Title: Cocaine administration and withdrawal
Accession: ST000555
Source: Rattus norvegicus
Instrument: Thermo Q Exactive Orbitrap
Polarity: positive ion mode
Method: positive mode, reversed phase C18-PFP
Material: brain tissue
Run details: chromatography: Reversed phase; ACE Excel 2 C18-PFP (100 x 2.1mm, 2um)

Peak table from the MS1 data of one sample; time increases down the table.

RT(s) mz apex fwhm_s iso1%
180 610.7 3.6e4 3 -
180 179.4 3.5e4 5 -
180 633.5 3.5e4 4 -
180 841.4 3.0e4 4 -
181 709.0 8.9e4 2 -
181 808.7 4.3e4 4 -
181 909.9 3.6e4 3 -
181 686.6 3.4e4 5 -
181 738.3 3.2e4 7 -
181 254.1 8.9e4 3 -
181 531.8 6.1e4 2 -
181 243.2 5.4e4 2 -
181 800.4 4.5e4 4 64
181 809.5 4.2e4 3 -
181 477.6 4.0e4 2 -
181 683.2 3.8e4 4 -
181 601.9 2.7e4 5 58
182 802.0 4.5e4 7 -
182 597.7 2.8e4 7 -
182 692.5 2.7e4 7 -
182 590.1 1.1e5 2 -
182 618.0 9.0e4 1 25
182 559.7 8.5e4 2 35
182 672.6 3.5e4 2 62
182 720.3 3.1e4 6 -
182 780.8 2.6e4 2 -
182 279.2 8.4e4 3 -
182 95.4 7.3e4 6 -
182 280.2 5.3e4 3 -
182 758.2 4.2e4 4 -
182 841.7 3.9e4 3 -
182 926.2 3.8e4 2 73
182 662.6 3.7e4 6 -
182 328.1 3.7e4 3 -
182 462.3 3.2e4 7 -
182 636.3 2.8e4 6 -
182 333.2 2.7e4 5 -
183 607.2 9.0e4 2 40
183 684.6 8.6e4 2 -
183 346.2 7.0e4 2 -
183 793.2 7.0e4 3 -
183 347.2 5.1e4 2 -
183 563.9 3.2e4 2 -
183 229.1 3.1e4 2 -
183 653.9 3.1e4 3 -
183 861.4 3.0e4 7 -
183 348.2 3.0e4 2 -
183 211.2 9.2e4 4 -
183 216.2 7.8e4 2 -
183 558.1 7.0e4 3 22
183 972.7 4.5e4 3 -
183 212.4 4.1e4 5 -
183 359.3 3.4e4 3 -
183 679.1 3.3e4 2 -
183 274.2 3.1e4 5 -
183 360.3 2.9e4 3 -
183 225.2 2.8e4 5 -
183 349.2 2.7e4 2 -
184 358.2 4.6e4 2 -
184 754.2 3.8e4 2 -
184 784.7 3.4e4 3 -
184 829.6 3.4e4 4 -
184 606.5 3.3e4 3 -
184 834.2 2.8e4 4 -
184 958.7 4.7e4 4 -
184 829.0 4.5e4 2 -
184 721.5 3.8e4 2 -
184 786.0 3.2e4 3 -
185 639.7 4.5e4 5 -
185 550.4 4.2e4 2 57
185 959.4 4.0e4 6 -
185 512.6 4.0e4 2 -
185 783.7 3.7e4 3 -
185 772.6 3.4e4 4 -
185 715.6 3.0e4 3 -
185 144.3 2.9e4 3 -
185 206.2 2.8e4 10 -
185 616.8 8.7e4 5 -
185 767.4 7.0e4 3 52
185 714.9 4.6e4 3 47
185 845.6 4.4e4 3 -
185 780.0 3.4e4 2 -
185 794.6 3.4e4 2 -
185 649.5 3.1e4 3 -
185 775.6 4.2e4 3 67
185 332.2 3.8e4 3 -
185 789.1 3.6e4 5 -
185 589.0 3.0e4 4 -
185 676.4 2.7e4 4 -
186 578.6 7.7e4 3 49
186 788.4 6.3e4 3 -
186 273.1 4.1e4 2 -
186 766.8 4.1e4 2 61
186 812.3 3.6e4 7 -
186 741.7 3.1e4 2 -
186 371.1 3.0e4 2 -
186 481.4 3.0e4 2 -
186 711.7 2.9e4 5 -
186 867.1 2.9e4 4 -
186 586.1 2.8e4 5 -
186 591.8 7.2e4 4 32
186 736.2 3.0e4 4 -
186 780.8 2.9e4 3 -
186 821.3 2.6e4 5 -
187 172.2 5.5e4 11 -
187 609.1 4.7e4 4 -
187 307.3 4.3e4 3 -
187 877.2 2.8e4 3 -
187 761.3 7.8e4 3 -
187 775.1 6.1e4 2 -
187 275.2 5.8e4 3 -
187 650.9 5.8e4 3 -
187 931.5 4.5e4 7 -
187 873.3 4.1e4 2 -
187 702.2 3.1e4 2 -
187 765.8 2.7e4 3 -
187 969.9 3.1e4 3 -
187 261.2 2.9e4 3 -
187 835.2 2.8e4 7 -
188 868.1 4.2e4 2 -
188 830.5 4.0e4 2 -
188 648.9 2.9e4 2 -
188 853.9 2.7e4 4 -
188 790.5 2.7e4 3 -
188 95.9 1.0e5 12 -
188 256.2 3.4e4 5 -
189 171.0 1.1e5 2 -
189 867.5 1.1e5 2 -
189 284.0 6.0e4 2 31
189 824.2 3.6e4 7 -
189 382.9 3.1e4 2 -
189 861.5 3.1e4 3 -
189 160.2 1.2e5 2 -
189 138.2 1.1e5 2 -
189 454.9 1.0e5 2 27
189 449.8 9.3e4 2 20
189 156.1 6.8e4 2 -
189 567.6 6.5e4 2 -
189 348.2 4.4e4 2 -
189 155.1 3.8e4 30 -
189 606.3 3.0e4 2 -
189 860.4 3.0e4 5 -
189 347.3 3.0e4 3 -
189 851.4 2.9e4 2 -
189 519.3 2.9e4 2 -
189 283.3 2.7e4 2 -
189 449.2 1.1e5 2 -
189 757.8 5.9e4 3 -
189 636.7 4.1e4 3 -
189 708.2 3.2e4 2 -
190 548.5 4.8e4 2 21
190 506.3 3.8e4 3 -
190 822.2 3.1e4 6 -
190 568.9 1.1e5 3 -
190 564.2 6.4e4 3 38
190 213.2 4.9e4 5 -
190 188.1 4.4e4 7 -
190 852.7 4.2e4 3 54
190 836.4 3.5e4 3 -
190 850.1 3.3e4 3 -
190 304.2 3.3e4 3 -
190 709.3 3.2e4 2 -
190 479.1 3.0e4 2 -
191 293.2 8.8e4 2 -
191 294.2 3.3e4 2 -
191 594.5 3.1e4 5 -
191 754.8 2.9e4 7 -
191 606.8 4.4e4 3 -
191 277.2 3.4e4 5 -
192 249.2 8.3e4 3 -
192 695.2 5.2e4 3 -
192 769.5 9.3e4 2 -
192 981.5 8.3e4 3 -
192 228.2 2.9e4 18 -
192 622.7 2.8e4 2 56
192 593.9 2.8e4 4 -
192 732.1 2.7e4 5 -
192 503.3 3.3e4 3 -
192 790.2 2.7e4 3 -
193 319.3 8.7e4 2 30
193 263.3 6.9e4 2 -
193 359.3 3.6e4 3 -
193 665.6 3.5e4 2 63
193 881.9 4.9e4 3 -
194 647.6 9.4e4 2 -
194 863.0 6.9e4 4 -
194 881.4 6.4e4 4 35
194 361.2 4.2e4 3 -
194 232.1 3.5e4 11 -
194 721.7 3.4e4 2 -
194 902.4 3.0e4 3 -
194 616.9 2.7e4 2 -
194 306.2 2.6e4 8 -
194 863.4 1.0e5 3 -
194 583.3 8.7e4 3 -
194 362.2 4.1e4 3 -
194 621.3 3.4e4 3 60
194 874.9 2.9e4 2 -
194 290.2 2.7e4 3 -
194 785.5 2.6e4 5 -
